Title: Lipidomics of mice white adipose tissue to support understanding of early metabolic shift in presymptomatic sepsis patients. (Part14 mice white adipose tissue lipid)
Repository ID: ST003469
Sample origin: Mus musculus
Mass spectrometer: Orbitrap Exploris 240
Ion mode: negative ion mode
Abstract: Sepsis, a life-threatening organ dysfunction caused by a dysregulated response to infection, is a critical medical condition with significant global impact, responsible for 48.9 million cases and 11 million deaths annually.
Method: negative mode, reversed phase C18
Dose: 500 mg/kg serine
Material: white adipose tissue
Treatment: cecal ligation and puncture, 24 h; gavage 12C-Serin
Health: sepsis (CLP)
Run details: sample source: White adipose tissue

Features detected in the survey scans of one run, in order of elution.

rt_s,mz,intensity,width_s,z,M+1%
458,201.071,1.5e5,15,-,-
458,669.382,1.4e5,7,-,-
458,205.988,1.3e5,18,-,-
459,727.108,6.0e5,10,-,-
459,239.903,2.0e5,27,-,-
460,888.051,2.6e5,11,1,46
460,229.874,2.5e5,81,-,-
460,919.103,1.3e5,10,-,-
461,898.079,4.3e5,8,-,-
461,794.531,2.1e5,8,1,56
461,931.154,1.8e5,6,-,-
461,207.976,1.6e5,28,-,-
461,915.090,1.6e5,9,-,-
461,1016.479,1.4e5,8,-,-
461,1001.508,2.8e5,8,-,-
461,810.528,2.5e5,8,1,53
461,855.525,1.5e5,8,-,-
461,887.531,1.5e5,10,-,-
462,593.122,6.5e5,8,1,55
462,916.165,3.0e5,6,-,-
462,994.143,1.8e5,7,1,71
462,1068.493,1.7e5,10,1,61
462,857.118,1.7e5,6,1,64
462,641.107,1.6e5,7,-,-
462,828.195,1.5e5,6,-,-
462,1008.541,1.4e5,7,-,-
462,972.100,1.3e5,7,-,-
463,713.146,1.1e6,7,1,68
463,820.188,9.8e5,7,1,63
463,834.565,8.2e5,8,1,60
463,792.531,5.2e5,8,1,46
463,952.097,5.0e5,7,1,59
463,757.191,3.9e5,7,1,73
463,445.084,2.7e5,6,1,42
463,943.069,2.4e5,8,1,94
463,685.150,2.0e5,6,1,45
463,993.487,1.9e5,10,1,63
463,506.051,1.6e5,6,-,-
463,916.540,1.4e5,8,1,58
463,252.997,1.4e5,28,-,-
463,932.517,8.9e5,9,-,-
463,829.193,5.7e5,6,1,75
463,900.120,4.9e5,7,1,87
463,505.051,2.9e5,6,-,-
463,1062.476,2.5e5,8,1,41
463,942.068,2.4e5,8,-,-
463,847.087,2.2e5,8,1,78
463,899.080,2.1e5,8,-,-
463,512.166,1.7e5,25,-,-
463,934.523,1.5e5,8,-,-
463,886.522,1.5e5,10,-,-
463,461.115,1.3e5,5,-,-
464,221.025,4.7e5,25,-,-
464,938.534,4.0e5,9,1,58
464,890.090,3.8e5,8,1,73
464,917.166,2.9e5,8,1,80
464,1007.535,2.0e5,8,-,-
464,271.921,1.9e5,23,-,-
464,1061.474,1.8e5,8,-,-
464,971.099,1.5e5,7,-,-
464,204.974,1.5e5,23,-,-
464,922.494,1.3e5,8,-,-
465,1000.505,4.2e5,10,-,-
465,854.522,2.3e5,10,-,-
465,819.550,2.3e5,8,-,-
465,860.518,2.1e5,10,1,60
465,1130.464,1.8e5,8,1,51
465,955.096,1.4e5,5,-,-
465,990.479,1.3e5,7,1,51
465,210.950,5.5e5,80,-,-
465,933.521,4.2e5,10,-,-
466,256.955,5.1e5,45,-,-
466,493.242,2.9e5,25,-,-
466,299.002,2.8e5,27,-,-
467,346.018,1.6e5,23,-,-
467,688.491,1.3e5,9,1,50
469,341.049,2.9e5,76,-,-
473,844.032,4.4e5,7,-,-
473,872.119,3.9e5,8,1,73
473,842.034,3.3e5,7,1,65
473,846.030,2.5e5,7,1,56
474,815.174,1.8e5,9,1,65
474,845.032,2.9e5,7,-,-
474,903.156,1.8e5,8,1,87
474,958.064,1.7e5,17,1,79
475,947.181,1.0e6,8,1,83
475,869.165,8.2e5,8,1,82
475,932.104,5.6e5,9,1,83
475,879.193,4.9e5,7,1,79
475,1007.148,4.3e5,8,1,77
475,896.563,4.2e5,14,1,56
475,521.083,3.4e5,7,1,43
475,1038.076,3.3e5,8,1,76
475,1028.048,2.9e5,8,1,84
475,805.104,2.3e5,7,1,40
475,896.185,2.3e5,7,-,-
475,929.131,1.5e5,7,1,64
475,610.272,1.3e5,7,1,37
476,893.155,6.4e5,8,1,86
476,833.189,6.1e5,7,1,78
476,922.076,5.3e5,8,1,68
476,567.088,3.8e5,7,1,55
476,803.105,3.0e5,7,-,-
476,804.106,2.5e5,7,-,-
476,897.190,2.2e5,7,1,85
476,592.212,2.0e5,8,1,28
476,590.215,1.8e5,8,1,46
476,1026.521,1.5e5,12,1,60
476,818.546,1.5e5,12,-,-
476,600.244,3.2e5,7,1,32
476,958.533,2.6e5,12,1,49
476,905.154,1.4e5,8,1,55
477,580.494,2.2e5,8,1,45
478,806.495,2.5e5,10,1,44
478,964.550,1.4e5,11,1,52
478,868.465,1.6e5,10,1,45
478,492.109,1.2e5,16,-,-
479,215.868,4.8e5,24,-,-
479,239.949,3.9e5,24,-,-
479,225.897,3.9e5,7,-,-
479,217.866,3.6e5,18,-,-
479,229.921,2.9e5,20,-,-
479,231.931,1.7e5,3,-,-
479,313.968,1.7e5,44,-,-
479,504.135,1.7e5,18,-,-
479,221.889,1.5e5,18,-,-
479,241.946,1.3e5,3,-,-
480,352.853,2.2e5,3,-,-
480,969.096,2.1e5,18,-,-
480,976.132,2.1e5,5,-,-
482,1085.129,1.3e5,4,-,-
482,1069.067,4.9e5,14,-,-
482,1038.130,2.7e5,14,-,-
482,1054.095,2.0e5,3,-,-
483,1046.116,8.6e5,15,-,-
483,1091.104,4.7e5,13,-,-
483,1064.126,1.8e5,7,-,-
483,977.132,1.6e5,6,-,-
484,1072.181,1.4e5,3,-,-
484,1071.180,1.3e5,3,-,-
484,1101.133,2.9e5,14,1,103
484,1072.064,2.4e5,12,-,-
484,896.152,1.8e5,5,-,-
485,1092.103,5.6e5,14,-,-
485,203.074,4.4e5,9,-,-
485,1094.101,3.3e5,11,-,-
485,570.846,2.8e5,9,-,-
485,671.118,2.4e5,4,-,-
485,1063.228,2.0e5,8,-,-
486,1066.068,5.1e5,10,1,59
486,995.123,4.2e5,8,1,83
486,1029.099,2.7e5,16,-,-
486,729.177,2.6e5,12,-,-
486,201.071,2.4e5,10,-,-
486,434.872,2.0e5,18,-,-
486,1111.106,2.0e5,13,-,-
486,508.876,1.8e5,10,-,-
486,988.151,1.6e5,8,-,-
486,836.581,7.9e5,8,1,47
486,298.047,5.8e5,7,-,-
486,1068.066,5.8e5,14,-,-
486,299.044,4.3e5,6,-,-
486,955.125,3.7e5,8,1,79
486,1035.156,2.6e5,7,-,-
486,502.859,2.0e5,8,-,-
486,1058.102,1.7e5,9,-,-
486,237.812,1.5e5,6,-,-
487,579.070,6.8e5,7,1,55
487,741.159,5.6e5,6,1,71
487,976.235,5.6e5,5,-,-
487,1090.105,5.2e5,14,-,-
487,1070.064,4.2e5,15,1,80
487,1093.103,4.1e5,12,-,-
487,953.331,2.8e5,3,-,-
487,987.210,2.7e5,5,-,-
487,730.178,2.3e5,14,-,-
487,1109.109,2.2e5,7,-,-
487,638.834,1.9e5,6,-,-
487,731.175,1.9e5,6,-,-
487,867.185,1.7e5,7,-,-
488,225.025,1.0e6,7,-,-
488,507.121,8.5e5,6,1,49
488,669.119,5.6e5,7,1,59
488,997.123,5.1e5,10,1,57
488,1055.094,4.4e5,12,1,60
488,1064.225,3.3e5,7,-,-
488,1053.091,2.2e5,9,-,-
488,378.918,2.2e5,7,-,-
488,993.201,2.2e5,10,-,-
488,227.494,2.1e5,12,-,-
488,1071.180,2.0e5,6,-,-
488,996.196,1.9e5,12,-,-
488,248.900,1.8e5,10,-,-
488,986.213,1.5e5,9,-,-
488,1028.098,4.1e5,13,-,-
488,1006.154,4.0e5,7,-,-
488,1027.194,3.5e5,12,1,40
488,938.182,2.2e5,6,-,-
488,1090.180,1.9e5,14,-,-
488,1121.137,1.7e5,5,-,-
